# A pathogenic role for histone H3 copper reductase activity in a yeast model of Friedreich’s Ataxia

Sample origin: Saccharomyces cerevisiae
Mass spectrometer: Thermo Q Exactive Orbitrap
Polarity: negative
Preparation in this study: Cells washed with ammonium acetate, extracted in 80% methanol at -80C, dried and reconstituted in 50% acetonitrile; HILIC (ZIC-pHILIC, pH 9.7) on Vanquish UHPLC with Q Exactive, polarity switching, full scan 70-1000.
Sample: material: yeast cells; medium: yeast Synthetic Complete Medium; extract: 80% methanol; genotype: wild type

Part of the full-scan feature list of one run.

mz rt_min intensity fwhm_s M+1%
162.0661 22.81 1.8e4 77 -
155.0447 22.81 1.7e4 218 -
160.0503 22.81 1.6e4 23 -
184.9666 22.86 1.1e5 330 -
122.9661 22.86 9.1e4 316 -
140.9767 22.86 7.5e4 330 -
188.9381 22.86 5.7e4 30 -
228.9310 22.86 5.3e4 23 -
132.0553 22.86 5.1e4 33 -
206.9487 22.86 3.7e4 278 -
240.8700 22.86 3.5e4 59 -
163.0613 22.86 3.3e4 20 -
107.0348 22.86 3.2e4 29 -
166.9560 22.86 3.0e4 309 -
237.8704 22.86 2.7e4 33 -
162.9592 22.86 2.5e4 13 -
238.8693 22.86 2.5e4 90 -
192.9103 22.86 2.2e4 46 -
105.0443 22.86 2.1e4 127 -
111.0549 22.86 1.8e4 140 -
194.9047 22.92 4.0e5 46 -
321.2096 22.92 3.6e5 13 18
235.1205 22.92 2.3e5 13 15
265.1473 22.92 1.5e5 16 -
311.1680 22.92 1.4e5 16 -
339.1989 22.92 1.2e5 13 20
292.1912 22.92 1.2e5 13 27
199.0059 22.92 1.1e5 16 -
290.0285 22.92 9.5e4 26 -
291.1993 22.92 9.2e4 13 -
277.1836 22.92 9.1e4 13 -
328.9241 22.92 8.7e4 231 20
221.1537 22.92 8.6e4 16 -
305.2149 22.92 7.5e4 13 -
312.0103 22.92 7.4e4 20 -
195.9047 22.92 6.1e4 36 -
171.1125 22.92 5.7e4 66 -
276.1961 22.92 4.2e4 13 -
143.9141 22.92 3.8e4 33 -
253.1439 22.92 3.6e4 16 -
235.1327 22.92 3.5e4 13 -
183.0286 22.92 3.3e4 80 -
326.1869 22.92 3.3e4 16 -
272.0182 22.92 2.7e4 29 -
250.1230 22.92 2.6e4 13 -
171.9589 22.92 2.3e4 53 -
377.9820 22.92 2.3e4 20 -
316.0439 22.92 2.3e4 29 -
166.0454 22.92 2.2e4 26 -
264.1596 22.92 1.9e4 19 -
134.8932 22.92 1.6e4 19 -
172.9566 22.97 3.1e5 33 -
357.3001 22.97 1.2e5 16 21
160.0753 22.97 5.9e4 16 -
329.2688 22.97 5.8e4 13 -
133.0644 22.97 4.9e4 16 -
189.1305 22.97 4.5e4 13 -
329.2872 22.97 4.2e4 13 -
393.2768 22.97 3.8e4 10 -
278.1868 22.97 3.3e4 13 -
248.1647 22.97 3.2e4 16 -
173.9563 22.97 3.0e4 29 -
314.8854 22.97 2.9e4 36 -
401.2898 22.97 2.9e4 16 -
311.2945 22.97 2.2e4 26 -
174.9534 22.97 2.2e4 26 -
286.0125 22.97 2.2e4 301 -
299.2585 22.97 2.0e4 13 -
354.8776 22.97 2.0e4 184 -
155.0005 22.97 1.9e4 187 -
235.1807 23.02 1.3e5 16 -
247.1808 23.02 8.0e4 13 -
105.9345 23.02 6.6e4 23 -
406.9013 23.02 5.8e4 46 22
205.1586 23.02 4.6e4 16 -
154.9459 23.02 3.7e4 29 -
172.9914 23.02 3.0e4 40 -
125.8985 23.02 2.7e4 13 -
182.8990 23.02 2.6e4 23 -
107.9327 23.02 2.3e4 29 -
232.9238 23.02 2.1e4 33 -
459.3256 23.02 1.7e4 19 -
184.9367 23.02 1.7e4 26 -
219.1744 23.08 9.2e5 16 14
123.9006 23.08 7.7e4 29 -
182.9346 23.08 4.3e4 50 -
233.1902 23.08 3.7e4 13 -
198.8514 23.08 3.2e4 13 -
114.9348 23.13 1.1e5 88 -
248.9724 23.13 9.8e4 16 -
182.9543 23.13 5.4e4 90 -
116.9329 23.13 4.7e4 95 -
163.1114 23.13 2.8e4 13 -
167.1176 23.13 2.2e4 29 -
183.0802 23.13 2.1e4 13 -
306.0022 23.13 1.8e4 46 -
145.0604 23.19 1.4e5 168 -
281.1072 23.19 3.7e4 29 -
167.0524 23.19 2.6e4 46 -
118.0076 23.19 1.6e4 447 -
146.0444 23.24 4.9e5 30 6
132.0288 23.24 2.3e5 37 4
173.1031 23.24 1.3e5 30 -
235.9526 23.24 2.3e4 50 -
127.9467 23.24 2.1e4 67 -
191.0185 23.30 1.5e5 53 -
126.9035 23.30 2.6e4 111 -
120.0440 23.30 2.5e4 33 -
200.9852 23.41 3.2e4 60 -
208.9336 23.41 1.8e4 94 -
272.8825 23.47 3.4e4 71 -
128.9130 23.47 2.3e4 84 -
312.9716 23.47 1.6e4 125 -
76.9686 23.53 5.4e4 197 -
307.0795 23.53 4.3e4 197 -
166.0455 23.53 3.3e4 81 -
167.0523 23.53 2.7e4 27 -
166.0763 23.53 2.6e4 56 -
411.0887 23.64 2.5e4 85 -
182.9359 23.69 4.5e4 134 -
308.0714 23.75 1.8e4 164 -
135.9436 23.81 2.5e5 145 4
182.9292 23.81 3.4e4 98 -
152.5332 23.81 2.1e4 118 -
166.0233 23.81 2.1e4 45 -
276.9310 23.92 5.2e4 141 -
167.0524 23.92 3.2e4 24 -
336.8977 23.92 2.2e4 115 -
182.9794 23.98 1.8e4 92 -
258.9201 24.04 3.5e4 158 -
401.3090 24.04 1.7e4 168 -
167.0524 24.09 3.6e4 20 -
106.0396 24.15 3.1e5 13 -
470.0075 24.20 2.8e4 158 -
183.0310 24.20 1.6e4 20 -
182.9546 24.26 5.7e4 58 -
166.0312 24.26 2.7e4 68 -
166.0457 24.32 3.8e4 91 -
184.9513 24.32 1.8e4 118 -
166.0777 24.60 3.2e4 104 -
107.0348 24.60 1.7e4 54 -
167.0524 24.77 3.6e4 47 -
182.9548 24.94 5.5e4 130 -
166.0306 25.10 3.0e4 26 -
166.0818 25.16 2.4e4 133 -
166.0249 25.16 2.0e4 23 -
182.9767 25.33 1.6e4 103 -
167.0525 25.49 3.3e4 62 -
166.0458 25.65 4.1e4 79 -
182.9914 25.82 3.5e4 109 -
182.8991 25.93 3.7e4 112 -
166.0309 26.48 2.7e4 53 -
182.9551 26.81 5.7e4 155 -
166.0462 26.86 3.9e4 128 -
183.0283 27.02 5.6e4 43 -
166.1096 27.02 4.4e4 43 -
166.0306 27.25 2.9e4 17 -
167.0525 27.46 3.6e4 62 -
165.9979 27.46 2.7e4 62 -
